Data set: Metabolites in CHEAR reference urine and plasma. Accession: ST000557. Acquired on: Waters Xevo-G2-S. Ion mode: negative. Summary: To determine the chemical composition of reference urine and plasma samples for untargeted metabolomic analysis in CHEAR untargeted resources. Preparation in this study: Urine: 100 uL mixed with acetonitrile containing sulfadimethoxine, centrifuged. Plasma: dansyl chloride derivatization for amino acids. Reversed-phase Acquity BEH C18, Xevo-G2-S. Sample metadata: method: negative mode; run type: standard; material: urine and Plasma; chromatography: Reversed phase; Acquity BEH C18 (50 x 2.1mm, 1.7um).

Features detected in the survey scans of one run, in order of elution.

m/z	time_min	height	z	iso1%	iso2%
357.000	0.11	2.5e3	-	-	-
393.001	0.11	2.0e3	-	-	-
557.009	0.11	1.8e3	-	-	-
346.995	0.11	1.6e3	-	-	-
601.018	0.12	2.1e3	-	-	-
440.997	0.12	2.0e3	-	-	-
581.007	0.12	1.6e3	-	-	-
356.979	0.12	1.6e3	-	-	-
575.027	0.12	1.5e3	-	-	-
420.998	0.14	1.9e3	-	-	-
324.986	0.14	1.4e3	-	-	-
583.023	0.16	1.9e3	-	-	-
228.994	0.16	1.9e3	-	-	-
330.996	0.16	1.9e3	-	-	-
711.041	0.16	1.8e3	-	-	-
581.031	0.16	1.7e3	-	-	-
633.027	0.16	1.6e3	-	-	-
279.008	0.16	1.4e3	-	-	-
659.024	0.17	1.7e3	-	-	-
332.987	0.17	1.6e3	-	-	-
378.983	0.17	1.6e3	-	-	-
793.032	0.17	1.5e3	-	-	-
501.025	0.17	1.5e3	-	-	-
445.010	0.17	1.4e3	-	-	-
430.996	0.19	2.2e3	-	-	-
517.014	0.19	2.0e3	-	-	-
366.997	0.19	1.9e3	-	-	-
395.010	0.19	1.9e3	-	-	-
665.024	0.19	1.6e3	-	-	-
324.996	0.21	2.2e3	-	-	-
623.020	0.21	1.7e3	-	-	-
297.001	0.21	1.6e3	-	-	-
713.038	0.21	1.6e3	-	-	-
515.028	0.21	1.4e3	-	-	-
777.044	0.21	1.4e3	-	-	-
507.010	0.22	2.4e3	-	-	-
336.994	0.22	2.2e3	-	-	-
318.987	0.22	1.9e3	-	-	-
357.014	0.22	1.7e3	-	-	-
591.030	0.22	1.6e3	-	-	-
735.043	0.22	1.5e3	-	-	-
463.000	0.22	1.4e3	-	-	-
422.991	0.22	1.4e3	-	-	-
831.040	0.22	1.4e3	-	-	-
298.998	0.24	2.4e3	-	-	-
278.989	0.24	2.3e3	-	-	-
314.991	0.24	2.2e3	-	-	-
563.021	0.24	1.9e3	-	-	-
747.035	0.24	1.8e3	-	-	-
537.009	0.24	1.7e3	-	-	-
595.036	0.24	1.7e3	-	-	-
464.997	0.24	1.6e3	-	-	-
288.987	0.24	1.5e3	-	-	-
176.998	0.24	1.4e3	-	-	-
681.039	0.24	1.4e3	-	-	-
497.020	0.26	2.0e3	-	-	-
415.009	0.26	1.9e3	-	-	-
711.025	0.26	1.8e3	-	-	-
230.994	0.26	1.8e3	-	-	-
187.008	0.26	1.7e3	-	-	-
603.018	0.26	1.6e3	-	-	-
571.010	0.26	1.6e3	-	-	-
617.015	0.26	1.6e3	-	-	-
843.031	0.26	1.5e3	-	-	-
483.015	0.26	1.5e3	-	-	-
362.988	0.26	1.4e3	-	-	-
232.989	0.26	1.4e3	-	-	-
581.043	0.26	1.4e3	-	-	-
519.019	0.28	2.3e3	-	-	-
433.009	0.28	2.1e3	-	-	-
569.028	0.28	2.1e3	-	-	-
577.017	0.28	2.1e3	-	-	-
342.990	0.28	1.9e3	-	-	-
490.999	0.28	1.8e3	-	-	-
635.005	0.28	1.6e3	-	-	-
641.037	0.28	1.5e3	-	-	-
691.030	0.28	1.4e3	-	-	-
341.008	0.29	2.9e3	-	-	-
228.991	0.29	2.9e3	-	-	-
291.006	0.29	2.3e3	-	-	-
389.002	0.29	2.2e3	-	-	-
394.991	0.29	2.1e3	-	-	-
485.005	0.29	1.9e3	-	-	-
403.008	0.29	1.9e3	-	-	-
529.016	0.29	1.8e3	-	-	-
703.047	0.29	1.8e3	-	-	-
549.023	0.29	1.7e3	-	-	-
797.048	0.29	1.6e3	-	-	-
365.009	0.29	1.4e3	-	-	-
523.006	0.31	1.9e3	-	-	-
669.036	0.31	1.9e3	-	-	-
729.038	0.31	1.8e3	-	-	-
481.015	0.31	1.8e3	-	-	-
218.987	0.31	1.7e3	-	-	-
437.029	0.31	1.7e3	-	-	-
843.068	0.31	1.5e3	-	-	-
470.998	0.33	2.5e3	-	-	-
359.004	0.33	2.1e3	-	-	-
619.030	0.33	2.1e3	-	-	-
318.983	0.33	2.1e3	-	-	-
348.994	0.33	2.0e3	-	-	-
241.010	0.33	1.9e3	-	-	-
537.000	0.33	1.8e3	-	-	-
388.990	0.33	1.8e3	-	-	-
447.007	0.33	1.8e3	-	-	-
601.033	0.33	1.7e3	-	-	-
424.994	0.33	1.7e3	-	-	-
547.003	0.33	1.6e3	-	-	-
413.006	0.33	1.6e3	-	-	-
767.042	0.33	1.5e3	-	-	-
356.980	0.33	1.5e3	-	-	-
725.023	0.33	1.4e3	-	-	-
915.043	0.33	1.4e3	-	-	-
396.993	0.35	2.7e3	-	-	-
321.007	0.35	2.5e3	-	-	-
487.018	0.35	2.3e3	-	-	-
363.006	0.35	2.1e3	-	-	-
355.023	0.35	1.8e3	-	-	-
445.000	0.35	1.8e3	-	-	-
409.008	0.35	1.7e3	-	-	-
292.996	0.35	1.6e3	-	-	-
625.005	0.35	1.5e3	-	-	-
557.005	0.35	1.5e3	-	-	-
535.017	0.35	1.4e3	-	-	-
372.985	0.35	1.4e3	-	-	-
284.988	0.35	1.4e3	-	-	-
727.045	0.35	1.4e3	-	-	-
374.990	0.36	2.5e3	-	-	-
489.018	0.36	2.3e3	-	-	-
377.001	0.36	2.1e3	-	-	-
679.038	0.36	1.9e3	-	-	-
897.061	0.36	1.7e3	-	-	-
468.988	0.36	1.6e3	-	-	-
280.990	0.36	1.6e3	-	-	-
695.032	0.36	1.6e3	-	-	-
336.983	0.36	1.6e3	-	-	-
467.022	0.36	1.5e3	-	-	-
747.020	0.36	1.4e3	-	-	-
777.033	0.36	1.4e3	-	-	-
258.990	0.36	1.4e3	-	-	-
475.027	0.36	1.4e3	-	-	-
759.047	0.36	1.4e3	-	-	-
368.999	0.38	2.8e3	-	-	-
745.036	0.38	2.1e3	-	-	-
394.996	0.38	1.8e3	-	-	-
354.987	0.38	1.8e3	-	-	-
479.014	0.38	1.8e3	-	-	-
323.015	0.38	1.6e3	-	-	-
679.010	0.38	1.5e3	-	-	-
520.995	0.38	1.5e3	-	-	-
469.011	0.38	1.4e3	-	-	-
391.004	0.40	2.9e3	-	-	-
451.004	0.40	2.6e3	-	-	-
557.013	0.40	2.1e3	-	-	-
591.019	0.40	1.8e3	-	-	-
829.059	0.40	1.8e3	-	-	-
306.986	0.40	1.6e3	-	-	-
731.033	0.40	1.4e3	-	-	-
272.996	0.40	1.4e3	-	-	-
357.009	0.42	2.1e3	-	-	-
325.006	0.42	2.1e3	-	-	-
443.001	0.42	2.1e3	-	-	-
302.990	0.42	1.9e3	-	-	-
431.005	0.42	1.9e3	-	-	-
527.037	0.42	1.9e3	-	-	-
585.008	0.42	1.9e3	-	-	-
518.999	0.42	1.5e3	-	-	-
315.004	0.42	1.5e3	-	-	-
711.051	0.42	1.5e3	-	-	-
757.037	0.42	1.4e3	-	-	-
263.001	0.43	2.1e3	-	-	-
563.019	0.43	2.0e3	-	-	-
721.034	0.43	1.9e3	-	-	-
319.010	0.43	1.7e3	-	-	-
627.032	0.43	1.7e3	-	-	-
495.003	0.43	1.6e3	-	-	-
476.998	0.43	1.5e3	-	-	-
340.980	0.43	1.5e3	-	-	-
657.010	0.43	1.4e3	-	-	-
515.005	0.43	1.4e3	-	-	-
408.988	0.43	1.4e3	-	-	-
271.011	0.43	1.4e3	-	-	-
433.017	0.45	2.3e3	-	-	-
337.005	0.45	2.2e3	-	-	-
499.001	0.45	1.6e3	-	-	-
366.983	0.45	1.6e3	-	-	-
419.011	0.45	1.6e3	-	-	-
288.988	0.45	1.6e3	-	-	-
639.040	0.45	1.5e3	-	-	-
508.997	0.45	1.5e3	-	-	-
335.016	0.45	1.4e3	-	-	-
807.027	0.45	1.4e3	-	-	-
413.001	0.47	2.7e3	-	-	-
256.990	0.47	2.2e3	-	-	-
436.992	0.47	2.1e3	-	-	-
440.999	0.47	2.1e3	-	-	-
266.987	0.47	1.9e3	-	-	-
677.021	0.47	1.7e3	-	-	-
683.016	0.47	1.7e3	-	-	-
659.038	0.47	1.7e3	-	-	-
304.985	0.47	1.6e3	-	-	-
479.004	0.47	1.5e3	-	-	-
615.014	0.47	1.4e3	-	-	-
228.987	0.48	3.0e3	-	-	-
432.992	0.48	2.4e3	-	-	-
328.986	0.48	1.9e3	-	-	-
703.037	0.48	1.7e3	-	-	-
791.045	0.48	1.7e3	-	-	-
599.026	0.48	1.7e3	-	-	-
507.005	0.48	1.6e3	-	-	-
296.984	0.48	1.6e3	-	-	-
833.035	0.48	1.5e3	-	-	-
488.997	0.48	1.4e3	-	-	-
264.991	0.50	3.3e3	-	-	-
529.006	0.50	2.4e3	-	-	-
583.032	0.50	2.3e3	-	-	-
457.013	0.50	2.1e3	-	-	-
617.037	0.50	2.0e3	-	-	-
417.019	0.50	1.9e3	-	-	-
360.999	0.50	1.8e3	-	-	-
785.027	0.50	1.7e3	-	-	-
515.016	0.50	1.7e3	-	-	-
781.033	0.50	1.7e3	-	-	-
471.021	0.50	1.6e3	-	-	-
460.994	0.50	1.6e3	-	-	-
765.050	0.50	1.5e3	-	-	-
324.989	0.50	1.5e3	-	-	-
474.993	0.50	1.5e3	-	-	-
223.001	0.50	1.5e3	-	-	-
385.014	0.50	1.4e3	-	-	-
455.006	0.52	2.9e3	-	-	-
358.998	0.52	2.7e3	-	-	-
322.995	0.52	2.6e3	-	-	-
321.002	0.52	2.6e3	-	-	-
356.986	0.52	2.3e3	-	-	-
439.020	0.52	2.3e3	-	-	-
509.005	0.52	2.2e3	-	-	-
452.998	0.52	1.9e3	-	-	-
361.009	0.52	1.9e3	-	-	-
569.009	0.52	1.8e3	-	-	-
657.039	0.52	1.8e3	-	-	-
292.989	0.52	1.8e3	-	-	-
745.021	0.52	1.8e3	-	-	-
759.038	0.52	1.7e3	-	-	-
637.021	0.52	1.7e3	-	-	-
415.008	0.52	1.6e3	-	-	-
411.016	0.52	1.6e3	-	-	-
314.985	0.52	1.6e3	-	-	-
533.016	0.52	1.5e3	-	-	-
493.018	0.52	1.5e3	-	-	-
881.055	0.52	1.4e3	-	-	-
697.043	0.52	1.4e3	-	-	-
192.991	0.52	1.4e3	-	-	-
751.042	0.52	1.4e3	-	-	-
791.015	0.52	1.4e3	-	-	-
451.010	0.53	2.6e3	-	-	-
366.996	0.53	2.5e3	-	-	-
481.010	0.53	2.5e3	-	-	-
395.003	0.53	2.4e3	-	-	-
421.002	0.53	2.1e3	-	-	-
673.026	0.53	2.1e3	-	-	-
437.021	0.53	1.9e3	-	-	-
813.051	0.53	1.8e3	-	-	-
535.013	0.53	1.7e3	-	-	-
428.987	0.53	1.7e3	-	-	-
549.030	0.53	1.6e3	-	-	-
531.019	0.53	1.5e3	-	-	-
247.004	0.55	2.2e3	-	-	-
599.011	0.55	2.1e3	-	-	-
573.028	0.55	2.0e3	-	-	-
633.034	0.55	1.9e3	-	-	-
285.004	0.55	1.8e3	-	-	-
669.019	0.55	1.7e3	-	-	-
705.032	0.55	1.6e3	-	-	-
341.020	0.55	1.4e3	-	-	-
297.001	0.57	2.9e3	-	-	-
281.005	0.57	2.1e3	-	-	-
326.990	0.57	2.0e3	-	-	-
373.024	0.57	2.0e3	-	-	-
445.021	0.57	2.0e3	-	-	-
240.991	0.57	1.7e3	-	-	-
554.998	0.57	1.6e3	-	-	-
492.995	0.57	1.6e3	-	-	-
458.997	0.57	1.4e3	-	-	-
351.003	0.58	2.9e3	-	-	-
347.003	0.58	2.2e3	-	-	-
557.023	0.58	2.0e3	-	-	-
801.035	0.58	1.7e3	-	-	-
447.014	0.60	2.3e3	-	-	-
417.002	0.60	2.2e3	-	-	-
737.054	0.60	1.5e3	-	-	-
875.041	0.60	1.4e3	-	-	-
405.000	0.62	2.4e3	-	-	-
839.041	0.62	1.7e3	-	-	-
655.033	0.62	1.7e3	-	-	-
941.047	0.62	1.5e3	-	-	-
661.015	0.64	2.0e3	-	-	-
301.008	0.64	2.0e3	-	-	-
751.055	0.64	1.6e3	-	-	-
815.009	0.64	1.4e3	-	-	-
1021.054	0.66	1.7e3	-	-	-
397.024	0.66	1.5e3	-	-	-
321.015	0.69	3.8e3	-	-	-
667.022	0.69	3.7e3	-	-	-
887.027	0.69	3.7e3	-	-	-
422.987	0.69	3.4e3	-	-	-
570.992	0.69	3.3e3	-	-	-
781.050	0.69	3.1e3	-	-	-
695.040	0.69	2.9e3	-	-	-
579.029	0.69	2.9e3	-	-	-
771.060	0.69	2.7e3	-	-	-
769.042	0.69	2.7e3	-	-	-
757.037	0.69	2.6e3	-	-	-
414.998	0.69	2.6e3	-	-	-
511.032	0.69	2.6e3	-	-	-
827.051	0.69	2.5e3	-	-	-
641.021	0.71	3.8e3	-	-	-
965.057	0.71	3.8e3	-	-	-
429.007	0.71	3.7e3	-	-	-
885.038	0.71	3.7e3	-	-	-
677.000	0.71	3.7e3	-	-	-
559.035	0.71	3.6e3	-	-	-
699.007	0.71	3.6e3	-	-	-
475.018	0.71	3.5e3	-	-	-
735.040	0.71	3.5e3	-	-	-
867.020	0.71	3.5e3	-	-	-
739.023	0.71	3.5e3	-	-	-
755.017	0.71	3.5e3	-	-	-
825.022	0.71	3.4e3	-	-	-
709.019	0.71	3.4e3	-	-	-
531.029	0.72	3.8e3	-	-	-
829.030	0.72	3.8e3	-	-	-
865.029	0.72	3.8e3	-	-	-
685.016	0.72	3.8e3	-	-	-
455.027	0.72	3.6e3	-	-	-
687.043	0.72	3.5e3	-	-	-
267.000	0.72	3.5e3	-	-	-
383.024	0.72	3.5e3	-	-	-
867.038	0.72	3.5e3	-	-	-
420.990	0.72	3.4e3	-	-	-
859.016	0.72	3.3e3	-	-	-
845.053	0.72	3.3e3	-	-	-
547.019	0.72	3.3e3	-	-	-
576.999	0.72	3.1e3	-	-	-
745.035	0.72	3.1e3	-	-	-
538.989	0.72	3.0e3	-	-	-
891.016	0.72	2.9e3	-	-	-
705.031	0.74	3.3e3	-	-	-
100.934	0.84	2.7e3	-	-	-
176.999	0.86	3.0e3	-	-	-
381.015	0.86	1.8e3	-	-	-
144.925	0.86	1.6e3	-	-	-
531.006	0.86	1.6e3	-	-	-
347.008	0.86	1.5e3	-	-	-
849.049	0.86	1.4e3	-	-	-
419.005	0.88	2.2e3	-	-	-
285.002	0.88	2.1e3	-	-	-
404.992	0.88	1.9e3	-	-	-
539.012	0.88	1.7e3	-	-	-
435.000	0.88	1.7e3	-	-	-
389.019	0.88	1.4e3	-	-	-
717.019	0.88	1.4e3	-	-	-
621.029	0.88	1.4e3	-	-	-
365.002	0.89	1.8e3	-	-	-
198.054	0.89	1.7e3	-	-	-
469.000	0.89	1.7e3	-	-	-
893.048	0.89	1.6e3	-	-	-
436.988	0.89	1.5e3	-	-	-
453.023	0.89	1.5e3	-	-	-
414.990	0.89	1.4e3	-	-	-
665.050	0.89	1.4e3	-	-	-
425.003	0.89	1.4e3	-	-	-
677.028	0.89	1.4e3	-	-	-
619.004	0.91	2.2e3	-	-	-
393.004	0.91	1.9e3	-	-	-
361.001	0.91	1.8e3	-	-	-
473.013	0.91	1.7e3	-	-	-
223.004	0.91	1.5e3	-	-	-
645.019	0.91	1.5e3	-	-	-
312.987	0.91	1.4e3	-	-	-
458.996	0.91	1.4e3	-	-	-
237.000	0.91	1.4e3	-	-	-
695.021	0.91	1.4e3	-	-	-
455.012	0.93	2.2e3	-	-	-
457.016	0.93	1.8e3	-	-	-
370.996	0.93	1.6e3	-	-	-
547.033	0.93	1.6e3	-	-	-
563.004	0.93	1.5e3	-	-	-
647.034	0.93	1.5e3	-	-	-
543.010	0.93	1.5e3	-	-	-
691.023	0.93	1.4e3	-	-	-
569.032	0.94	2.0e3	-	-	-
282.999	0.94	1.9e3	-	-	-
137.022	0.94	1.9e3	-	-	-
567.031	0.94	1.7e3	-	-	-
657.028	0.94	1.7e3	-	-	-
357.006	0.94	1.6e3	-	-	-
701.017	0.94	1.4e3	-	-	-
519.032	0.94	1.4e3	-	-	-
144.992	0.97	2.6e3	-	-	-
